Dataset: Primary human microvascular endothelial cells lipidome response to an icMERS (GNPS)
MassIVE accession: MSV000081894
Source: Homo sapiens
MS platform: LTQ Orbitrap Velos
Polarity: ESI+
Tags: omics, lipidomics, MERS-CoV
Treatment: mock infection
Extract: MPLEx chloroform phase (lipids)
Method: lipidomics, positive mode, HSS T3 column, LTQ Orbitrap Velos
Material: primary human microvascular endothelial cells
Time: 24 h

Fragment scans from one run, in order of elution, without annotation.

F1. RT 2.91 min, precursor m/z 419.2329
{"masses": [97.0643, 99.0435, 115.0751, 121.0639, 133.0868, 153.0206, 251.0464, 252.0495, 304.1234, 307.1092, 308.1122, 322.1727, 336.1728, 363.1703, 364.1743, 419.2279], "heights": [5, 7, 4, 4, 3, 4, 33, 35, 3, 50, 100, 3, 6, 14, 80, 16]}

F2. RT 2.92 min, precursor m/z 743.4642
{"masses": [140.8454, 185.9983, 237.1119, 269.1247, 307.1105, 361.1556, 363.1715, 365.4392, 369.9983, 379.1663, 384.4664, 417.2164, 419.2339, 435.2240, 473.2809, 519.1648, 569.2477], "heights": [5, 5, 6, 6, 14, 12, 100, 6, 5, 7, 6, 22, 31, 8, 10, 7, 5]}

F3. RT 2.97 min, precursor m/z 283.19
{"masses": [95.0850, 109.1008, 121.1008, 123.1165, 133.0858, 137.0956, 137.1322, 139.0750, 153.0906, 165.1634, 167.0700, 167.1061, 177.1633, 179.1791, 181.0859, 181.1221, 193.1582, 195.1004, 205.1586, 219.1737, 221.1533, 223.1688, 237.1478, 237.1842, 247.1691, 265.1424, 265.1793, 283.1895], "heights": [7, 19, 10, 23, 21, 8, 10, 9, 12, 17, 16, 15, 17, 30, 10, 10, 9, 7, 9, 18, 8, 98, 8, 12, 25, 7, 43, 100]}

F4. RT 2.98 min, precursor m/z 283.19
{"masses": [89.0866, 133.0878, 165.1552, 167.1302, 177.1389, 181.1344, 185.1466, 191.1669, 193.1510, 195.1771, 203.2441, 205.1536, 209.1190, 219.2174, 221.1788, 223.1966, 237.1766, 239.2266, 247.1675, 265.1740], "heights": [5, 9, 4, 4, 12, 6, 3, 4, 5, 7, 7, 3, 3, 10, 5, 14, 18, 14, 26, 100]}

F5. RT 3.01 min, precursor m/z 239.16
{"masses": [89.0802, 133.0955, 137.1467, 141.0852, 151.0608, 155.0938, 169.0928, 175.0870, 177.1209, 179.0993, 181.1306, 183.0837, 193.1376, 195.0977, 203.1503, 207.1140, 211.1857, 221.1092], "heights": [29, 100, 3, 3, 14, 14, 10, 3, 35, 25, 5, 5, 12, 10, 7, 11, 21, 74]}

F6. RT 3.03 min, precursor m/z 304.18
{"masses": [97.0641, 99.0437, 111.0801, 113.0592, 220.1076, 221.0914, 248.1031, 258.1466], "heights": [3, 3, 3, 3, 100, 6, 4, 5]}

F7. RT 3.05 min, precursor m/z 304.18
{"masses": [97.1306, 99.0403, 101.1393, 111.1512, 113.1184, 115.1090, 123.0414, 141.1098, 169.1343, 220.1759, 221.1658, 227.1592, 229.1375, 241.2449, 248.2465, 251.0567, 269.2604, 286.1825, 287.1156], "heights": [11, 9, 5, 6, 6, 6, 5, 5, 4, 14, 6, 5, 4, 4, 4, 4, 10, 23, 100]}

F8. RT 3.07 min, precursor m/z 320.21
{"masses": [73.0163, 95.1189, 97.0695, 99.0112, 101.0525, 113.1273, 115.1165, 123.1413, 125.0797, 127.1024, 131.1516, 151.1343, 157.0651, 173.0898, 181.0905, 185.1689, 191.1271, 227.1944, 229.1732, 235.0476, 243.2027, 245.2610, 253.1983, 257.2190, 275.2055, 285.1841, 302.1691, 303.1439], "heights": [10, 6, 19, 16, 18, 10, 22, 8, 4, 4, 6, 6, 11, 15, 5, 4, 4, 4, 8, 4, 4, 4, 9, 5, 4, 23, 44, 100]}

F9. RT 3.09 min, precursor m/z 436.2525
{"masses": [95.0684, 97.0303, 99.1040, 101.0947, 109.1422, 111.0829, 113.0424, 115.0904, 123.0959, 137.0699, 141.0484, 157.0345, 171.1470, 306.2164, 373.3084, 376.0820, 379.1792, 380.1499, 385.2209, 390.3992, 391.3167, 400.4712, 401.2724, 417.5093, 418.2941, 419.2083, 427.1378, 427.7433], "heights": [9, 24, 47, 14, 10, 17, 29, 10, 20, 12, 13, 41, 9, 17, 9, 11, 35, 100, 20, 12, 21, 15, 30, 14, 91, 72, 32, 29]}

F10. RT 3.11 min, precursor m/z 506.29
{"masses": [99.0292, 111.0903, 113.0367, 115.0868, 123.0400, 125.0527, 137.1690, 141.1209, 155.1503, 157.1487, 169.0130, 171.1347, 215.2233, 333.2206, 376.2829, 379.2196, 431.2849, 439.2336, 443.1807, 450.2800, 455.2772, 461.3230, 471.1781, 487.4444, 488.5727, 489.2359, 497.7363, 498.3671], "heights": [7, 16, 9, 9, 16, 7, 9, 9, 8, 26, 11, 7, 7, 6, 21, 7, 7, 14, 8, 11, 13, 18, 53, 8, 78, 100, 49, 7]}

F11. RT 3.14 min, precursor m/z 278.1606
{"masses": [97.0960, 99.1026, 101.0663, 115.0719, 125.0873, 131.0646, 143.0724, 159.1864, 164.1392, 165.1187, 169.1567, 173.1731, 183.1697, 187.1981, 188.1351, 195.0450, 201.0125, 204.0241, 215.1517, 218.2397, 220.0911, 222.2115, 225.2144, 233.0892, 243.0179, 250.2876, 260.2043, 261.1197], "heights": [14, 13, 6, 27, 16, 4, 17, 5, 9, 7, 13, 5, 6, 11, 5, 4, 8, 38, 43, 7, 8, 4, 4, 4, 92, 10, 100, 56]}

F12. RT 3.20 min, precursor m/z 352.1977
{"masses": [85.0961, 97.0684, 99.0973, 109.1053, 111.0842, 113.0794, 115.1034, 121.1505, 123.0447, 131.0949, 139.1449, 141.1434, 171.1480, 179.0595, 220.2705, 222.0758, 255.2281, 267.2586, 278.2225, 289.0816, 306.3411, 316.2172, 317.1663, 334.2068, 335.1949], "heights": [3, 18, 14, 3, 9, 19, 6, 6, 10, 10, 3, 5, 7, 3, 4, 13, 3, 3, 10, 18, 5, 6, 9, 100, 18]}
